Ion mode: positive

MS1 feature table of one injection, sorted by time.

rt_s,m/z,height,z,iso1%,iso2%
139,356.018,2.5e1,-,-,-
139,388.217,3.1e1,-,-,-
140,189.123,4.9e1,-,-,-
140,286.140,5.6e1,-,-,-
141,283.130,6.3e1,-,-,-
141,130.968,4.5e1,-,-,-
143,215.141,2.9e1,-,-,-
143,120.082,2.3e1,-,-,-
144,217.154,6.1e1,-,-,-
144,179.051,4.5e1,-,-,-
145,535.133,3.1e1,-,-,-
145,162.025,2.0e1,-,-,-
145,215.137,2.0e1,-,-,-
146,321.094,4.6e1,-,-,-
146,328.199,4.7e1,-,-,-
146,187.062,3.0e1,-,-,-
147,169.052,4.4e1,-,-,-
148,247.129,8.3e1,-,-,-
148,141.958,3.6e1,-,-,-
149,215.142,2.4e1,-,-,-
149,186.957,2.1e1,-,-,-
150,116.072,2.5e1,-,-,-
151,128.953,4.2e1,-,-,-
153,322.215,5.0e1,-,-,-
153,534.216,3.4e1,-,-,-
153,131.050,7.9e1,-,-,-
153,434.159,7.0e1,-,-,-
153,103.055,4.6e1,-,-,-
154,746.379,2.3e1,-,-,-
154,452.167,3.6e1,-,-,-
155,137.061,6.5e1,-,-,-
156,311.123,5.4e1,-,-,-
156,344.083,3.7e1,-,-,-
156,745.373,5.7e1,-,-,-
157,338.105,5.2e1,-,-,-
157,369.095,2.1e1,-,-,-
158,295.128,3.8e1,-,-,-
159,169.050,4.5e1,-,-,-
159,370.000,4.4e1,-,-,-
159,155.033,3.5e1,-,-,-
